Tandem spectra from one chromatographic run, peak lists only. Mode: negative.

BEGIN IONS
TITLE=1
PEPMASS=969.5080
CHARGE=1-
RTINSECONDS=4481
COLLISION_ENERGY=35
952.452 100
908.531 71
644.462 50
953.456 45
554.441 39
762.488 38
909.487 31
486.523 23
643.421 20
824.632 19
645.534 18
763.466 16
626.393 15
466.374 15
485.449 15
553.514 12
555.540 10
825.561 9
465.368 9
761.456 9
780.481 7
627.422 5
924.601 5
823.805 5
487.561 4
625.432 4
925.442 4
806.601 3
582.373 3
600.451 3
581.680 3
662.639 3
926.547 3
781.560 3
935.740 2
779.480 2
END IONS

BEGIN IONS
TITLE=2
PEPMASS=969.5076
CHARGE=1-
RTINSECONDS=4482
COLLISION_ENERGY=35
951.597 100
907.515 79
553.495 63
643.564 62
761.466 53
823.505 36
625.455 22
485.447 19
465.410 15
779.459 11
923.578 7
805.430 6
950.993 5
599.521 4
661.492 4
581.487 4
377.317 4
391.230 3
924.928 3
533.373 2
375.250 2
483.400 2
733.952 2
925.928 2
760.792 2
555.351 2
403.368 2
367.051 2
449.334 1
419.143 1
475.552 1
905.774 1
END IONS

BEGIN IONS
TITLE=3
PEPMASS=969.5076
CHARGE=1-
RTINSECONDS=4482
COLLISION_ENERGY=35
952.482 100
908.490 58
953.540 40
644.509 40
762.514 36
554.492 34
909.556 32
553.531 20
486.553 19
824.480 18
643.485 16
645.631 16
485.696 16
626.347 14
555.504 14
763.464 13
924.435 11
761.761 11
825.554 10
465.465 8
625.662 8
780.542 7
466.483 7
781.544 6
806.409 5
925.667 4
627.273 4
484.439 4
487.488 3
582.540 3
662.694 3
508.684 2
527.656 2
425.297 2
926.415 2
564.388 2
END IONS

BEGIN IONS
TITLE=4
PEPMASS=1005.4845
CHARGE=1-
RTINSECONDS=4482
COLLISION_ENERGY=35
969.516 100
971.072 25
861.676 22
953.402 21
907.659 19
681.613 19
767.516 17
825.623 12
795.441 8
680.692 4
END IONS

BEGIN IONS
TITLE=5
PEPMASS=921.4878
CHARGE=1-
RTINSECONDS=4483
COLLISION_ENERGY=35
821.502 100
822.528 86
741.494 49
742.572 40
583.399 32
457.558 19
564.416 17
552.600 9
279.256 9
880.457 8
796.316 8
651.540 8
879.628 7
795.493 7
337.231 7
584.244 6
652.505 6
571.314 6
624.637 6
759.466 5
734.622 5
752.761 5
733.591 5
653.498 4
776.107 4
656.691 4
876.824 3
760.628 3
582.532 3
857.879 3
533.451 3
623.627 3
605.397 3
698.260 2
751.729 2
499.313 2
END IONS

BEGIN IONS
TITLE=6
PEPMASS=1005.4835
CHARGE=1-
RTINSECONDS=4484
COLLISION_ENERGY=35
969.751 100
861.450 80
681.606 45
987.857 37
971.693 30
963.462 28
827.615 27
922.558 24
521.174 18
845.123 13
825.201 11
826.385 10
764.186 9
414.844 8
964.281 8
969.092 4
END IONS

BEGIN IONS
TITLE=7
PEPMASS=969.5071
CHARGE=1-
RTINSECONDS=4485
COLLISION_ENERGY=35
952.489 100
953.479 55
908.488 53
762.443 40
644.454 35
554.573 33
909.521 25
824.563 19
486.503 18
643.597 16
645.496 14
485.488 14
626.281 13
555.536 13
553.478 12
763.554 11
466.477 10
465.405 9
780.589 8
924.767 7
761.470 7
925.789 5
825.533 5
627.320 5
951.814 5
807.567 4
823.555 3
806.578 3
454.357 3
662.513 3
926.969 3
781.481 3
600.465 2
907.471 2
582.639 2
467.537 2
END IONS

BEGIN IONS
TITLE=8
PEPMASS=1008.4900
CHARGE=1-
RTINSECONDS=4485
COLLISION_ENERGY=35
970.800 100
970.031 44
862.562 24
971.911 23
972.823 21
682.406 17
681.302 15
415.112 14
826.505 13
947.768 12
867.069 11
867.883 7
946.705 5
700.860 4
END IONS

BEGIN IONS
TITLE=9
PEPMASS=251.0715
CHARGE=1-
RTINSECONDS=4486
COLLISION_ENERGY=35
223.134 100
214.899 86
207.221 64
208.132 60
222.064 41
209.164 22
206.133 13
233.086 12
160.805 11
224.228 10
174.188 8
193.181 8
122.919 5
130.064 5
109.028 4
232.160 4
146.058 3
166.974 3
179.055 3
END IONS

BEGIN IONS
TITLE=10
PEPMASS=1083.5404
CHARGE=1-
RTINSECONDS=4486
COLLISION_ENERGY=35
1023.503 100
1047.780 63
969.501 46
941.581 41
651.536 41
943.545 34
965.639 34
837.335 25
1006.460 18
597.208 13
END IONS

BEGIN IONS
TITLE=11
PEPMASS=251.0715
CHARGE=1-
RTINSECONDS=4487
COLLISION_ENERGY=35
223.182 100
214.883 76
207.033 58
208.099 54
222.111 47
209.171 35
233.067 34
195.242 9
205.940 9
153.099 7
246.826 7
221.172 7
110.942 6
160.869 6
120.998 5
220.010 4
204.857 4
138.076 3
147.037 3
179.016 3
181.071 3
END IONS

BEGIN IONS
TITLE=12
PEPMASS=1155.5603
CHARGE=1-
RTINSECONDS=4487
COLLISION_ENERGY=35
1111.713 100
1092.542 78
1109.260 72
1087.599 23
1093.548 21
END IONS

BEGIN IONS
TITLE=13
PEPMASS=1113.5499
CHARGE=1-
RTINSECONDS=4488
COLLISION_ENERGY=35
1055.637 100
969.719 87
438.119 75
879.783 56
1109.325 50
1052.515 46
967.733 44
681.766 36
1077.675 23
END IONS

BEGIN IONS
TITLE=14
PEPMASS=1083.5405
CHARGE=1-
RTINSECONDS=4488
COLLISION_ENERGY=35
1023.107 100
922.045 59
1039.282 53
945.484 50
1021.558 41
920.749 28
1045.703 27
895.399 27
797.465 26
792.849 13
741.221 12
383.280 10
651.188 8
END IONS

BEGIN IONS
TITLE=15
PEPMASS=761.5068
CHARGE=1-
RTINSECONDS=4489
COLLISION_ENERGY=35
715.334 100
694.166 66
258.205 44
311.186 32
284.145 32
743.053 25
702.351 25
479.465 22
423.295 22
756.842 22
682.965 20
701.398 14
655.660 12
END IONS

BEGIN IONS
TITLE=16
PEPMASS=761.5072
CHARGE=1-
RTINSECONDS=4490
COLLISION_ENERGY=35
715.115 100
715.900 80
625.524 53
723.177 45
703.325 45
743.577 31
457.352 29
526.774 26
605.213 16
674.289 15
296.267 13
END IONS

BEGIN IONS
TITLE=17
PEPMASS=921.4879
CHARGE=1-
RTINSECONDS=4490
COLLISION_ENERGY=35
822.614 100
821.447 89
742.600 70
741.672 38
583.435 20
752.591 15
652.391 14
796.443 13
879.371 12
880.612 10
584.530 9
680.592 8
760.675 7
759.498 7
698.192 7
437.435 7
654.758 6
563.769 5
903.684 5
795.325 4
878.326 4
425.336 3
625.482 3
379.720 3
651.627 3
408.434 3
410.329 2
535.424 2
678.974 2
552.366 2
564.557 2
803.291 2
876.500 1
457.351 1
624.611 1
642.798 1
END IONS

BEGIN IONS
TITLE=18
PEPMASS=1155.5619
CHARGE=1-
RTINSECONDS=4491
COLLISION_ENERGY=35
921.825 100
882.349 85
1070.534 66
1083.543 57
1108.572 45
1054.853 39
1117.280 28
1136.216 26
END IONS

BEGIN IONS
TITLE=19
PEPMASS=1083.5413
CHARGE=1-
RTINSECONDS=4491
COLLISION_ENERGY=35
1065.119 100
1010.397 40
1065.892 17
1045.555 16
1021.694 14
457.732 9
741.888 8
1047.559 7
941.684 5
1009.651 5
969.831 5
583.555 5
END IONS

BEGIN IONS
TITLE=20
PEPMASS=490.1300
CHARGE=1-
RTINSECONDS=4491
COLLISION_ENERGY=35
454.212 100
452.247 2
455.379 2
END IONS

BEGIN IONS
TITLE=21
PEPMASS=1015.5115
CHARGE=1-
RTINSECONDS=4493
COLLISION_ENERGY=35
979.181 100
958.636 83
970.030 67
529.917 38
998.700 31
904.432 27
970.713 26
937.840 25
966.333 15
END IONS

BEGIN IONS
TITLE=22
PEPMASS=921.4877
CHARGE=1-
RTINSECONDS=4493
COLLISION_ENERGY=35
821.541 100
741.561 42
583.502 11
795.579 11
679.482 6
651.614 5
751.562 5
879.575 5
759.495 4
457.405 4
903.510 4
899.392 3
777.685 3
551.710 3
858.902 3
581.450 2
690.285 2
796.665 2
578.528 2
437.284 2
319.337 2
595.470 2
465.529 2
869.534 2
803.525 1
733.570 1
563.540 1
893.195 1
793.986 1
623.179 1
507.297 1
615.473 1
652.647 1
747.660 1
633.503 1
END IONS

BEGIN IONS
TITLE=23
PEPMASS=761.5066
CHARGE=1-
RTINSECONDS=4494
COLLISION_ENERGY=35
715.334 100
687.313 50
501.835 44
723.321 31
725.481 31
253.082 27
661.149 21
674.400 20
752.533 19
363.134 17
521.269 15
466.162 15
616.167 15
458.296 13
629.047 11
744.015 9
END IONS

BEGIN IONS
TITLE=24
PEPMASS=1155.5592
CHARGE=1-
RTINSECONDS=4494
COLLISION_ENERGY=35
1119.476 100
1069.662 90
1110.415 75
1135.429 67
1080.532 67
859.187 57
1112.191 50
928.634 41
865.440 35
1095.647 33
985.585 26
1109.408 25
END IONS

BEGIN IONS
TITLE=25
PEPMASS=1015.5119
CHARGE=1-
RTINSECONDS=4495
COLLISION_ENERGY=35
983.057 100
941.570 93
963.149 66
956.681 60
997.752 60
979.667 52
797.031 48
703.832 11
END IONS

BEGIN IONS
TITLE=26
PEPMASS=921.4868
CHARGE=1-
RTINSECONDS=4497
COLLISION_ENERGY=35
821.620 100
741.566 39
651.596 14
583.601 14
795.490 9
879.650 8
457.547 7
779.271 7
437.312 6
637.266 6
611.261 5
679.467 5
697.974 4
337.419 4
563.302 4
801.597 4
551.705 4
877.521 4
751.544 4
903.544 3
805.448 3
560.467 3
365.219 2
733.520 2
607.536 2
818.247 2
802.842 2
759.474 2
862.180 2
639.707 2
423.437 1
653.720 1
803.554 1
END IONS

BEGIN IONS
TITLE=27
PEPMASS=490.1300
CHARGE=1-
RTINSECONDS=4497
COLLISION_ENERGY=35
454.197 100
452.235 3
455.044 2
END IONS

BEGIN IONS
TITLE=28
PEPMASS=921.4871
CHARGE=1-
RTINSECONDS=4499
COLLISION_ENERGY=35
821.550 100
741.383 74
583.485 26
879.670 16
759.368 12
563.490 10
651.540 10
457.464 9
551.675 8
795.687 8
679.422 7
407.348 6
877.727 6
615.711 4
742.029 4
842.025 4
581.121 3
822.467 3
676.986 3
703.120 3
733.350 3
434.789 3
763.998 2
535.582 2
706.841 2
697.713 2
862.685 2
751.849 1
761.528 1
623.427 1
523.103 1
903.477 1
850.729 1
861.445 1
END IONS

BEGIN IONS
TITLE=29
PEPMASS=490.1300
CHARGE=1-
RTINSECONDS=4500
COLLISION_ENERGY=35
454.215 100
452.216 2
455.363 2
END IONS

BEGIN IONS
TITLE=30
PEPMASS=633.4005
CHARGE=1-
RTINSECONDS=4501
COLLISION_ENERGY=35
457.389 100
615.524 70
586.959 59
557.512 40
437.512 35
409.698 34
425.443 26
596.510 20
614.883 19
589.950 18
497.345 17
527.617 16
597.341 15
487.707 14
573.467 13
588.329 12
516.759 12
477.332 11
499.383 9
598.406 9
565.146 9
553.734 8
563.478 6
489.052 6
539.506 6
529.345 5
438.533 5
514.817 5
535.685 4
455.539 4
337.304 4
515.519 3
565.781 3
377.262 2
END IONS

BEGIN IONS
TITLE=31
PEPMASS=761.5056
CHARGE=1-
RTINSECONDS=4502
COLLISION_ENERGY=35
744.182 100
613.508 93
554.320 69
460.481 60
716.382 50
572.306 50
680.148 42
567.453 39
673.375 33
312.127 23
631.090 23
494.495 21
605.659 20
690.478 20
726.645 19
628.541 19
702.149 17
255.270 17
675.427 16
707.896 14
550.345 14
339.158 14
437.241 12
663.752 11
403.203 10
523.310 10
604.208 10
340.364 9
651.470 8
392.386 8
END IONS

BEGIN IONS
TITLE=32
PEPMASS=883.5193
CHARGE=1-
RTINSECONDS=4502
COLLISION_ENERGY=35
329.360 100
627.416 35
465.423 29
571.338 17
553.367 13
721.277 13
865.297 9
255.238 6
645.377 6
391.049 4
703.713 4
783.584 3
672.949 3
659.401 3
297.149 2
572.370 2
847.878 2
864.059 1
391.685 1
464.547 1
447.238 1
311.002 1
333.275 1
741.669 1
822.568 1
795.236 1
END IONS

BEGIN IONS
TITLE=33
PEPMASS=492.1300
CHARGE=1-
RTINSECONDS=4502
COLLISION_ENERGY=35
456.279 100
454.284 48
455.269 18
457.318 4
445.385 2
446.170 2
418.195 1
END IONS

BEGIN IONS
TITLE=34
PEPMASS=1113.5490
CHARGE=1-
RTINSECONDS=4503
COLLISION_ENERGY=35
1086.918 100
459.031 66
952.594 42
707.314 33
1051.726 33
1076.231 24
1054.561 21
END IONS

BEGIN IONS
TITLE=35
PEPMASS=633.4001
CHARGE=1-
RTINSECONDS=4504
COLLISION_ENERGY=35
457.442 100
615.503 83
573.429 25
557.633 20
469.475 18
499.252 15
455.376 14
409.111 13
515.218 12
527.569 12
467.557 12
403.357 12
571.473 11
587.004 9
553.482 9
456.162 7
413.301 6
570.485 6
489.299 6
310.282 6
463.090 6
309.278 6
536.897 5
597.677 4
435.226 4
247.156 4
425.277 4
497.577 3
535.287 3
559.076 3
458.482 3
481.179 3
443.116 3
572.142 3
589.087 3
320.015 2
END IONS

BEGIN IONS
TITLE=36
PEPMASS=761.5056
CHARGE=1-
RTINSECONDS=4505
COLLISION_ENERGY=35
716.581 100
715.937 69
664.625 43
396.283 42
477.422 26
455.418 24
560.238 22
488.224 19
429.356 18
613.171 17
422.040 17
694.711 17
715.141 16
697.824 15
295.318 15
660.391 14
673.775 14
509.856 13
743.890 12
702.736 11
END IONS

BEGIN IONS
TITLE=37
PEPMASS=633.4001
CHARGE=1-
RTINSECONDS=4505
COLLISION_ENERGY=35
457.459 100
615.405 98
557.567 42
616.397 34
437.496 31
573.528 28
458.345 28
479.705 15
596.213 12
598.346 11
554.593 11
426.303 11
409.416 11
528.644 10
359.961 10
516.559 7
588.229 7
493.737 7
487.891 6
537.822 6
523.997 5
255.132 4
599.758 4
499.071 4
469.516 4
425.364 4
511.528 4
415.992 4
553.557 4
208.996 3
515.550 3
455.655 3
561.602 3
448.161 3
451.468 3
574.619 3
END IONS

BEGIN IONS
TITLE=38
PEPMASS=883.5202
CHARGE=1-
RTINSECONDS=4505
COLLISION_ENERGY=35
329.269 100
465.316 38
627.379 33
571.412 24
553.383 20
721.323 12
837.177 8
645.393 8
255.294 8
391.350 7
593.413 6
839.893 5
783.226 3
761.602 3
725.536 3
766.555 3
291.180 3
865.482 2
808.515 2
409.473 2
327.343 2
787.149 2
315.112 2
296.959 2
535.528 1
701.744 1
792.392 1
527.210 1
544.210 1
721.951 1
551.625 1
END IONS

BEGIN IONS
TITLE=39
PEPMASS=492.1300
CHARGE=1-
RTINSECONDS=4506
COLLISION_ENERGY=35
456.242 100
454.200 47
455.310 35
453.530 2
457.281 2
446.526 2
447.705 1
END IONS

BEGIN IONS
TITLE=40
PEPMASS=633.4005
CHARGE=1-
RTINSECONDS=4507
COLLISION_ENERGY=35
457.552 100
615.550 58
437.447 53
587.033 24
573.329 24
497.491 13
557.543 12
527.735 12
597.062 11
575.639 10
499.506 6
614.445 5
409.392 5
467.186 5
588.938 4
535.397 4
560.873 4
579.351 4
536.818 4
477.519 3
616.948 3
590.838 3
515.443 3
521.466 3
525.509 3
624.182 3
489.452 3
436.481 3
411.656 3
553.327 3
469.671 2
595.395 2
281.197 2
351.958 2
495.715 2
439.423 1
END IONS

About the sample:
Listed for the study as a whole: food metagenome, blank sample
Instrument: LTQ-FT (Thermo Fisher Scientific)
Sample: food: Tofu; organism: food metagenome
Project: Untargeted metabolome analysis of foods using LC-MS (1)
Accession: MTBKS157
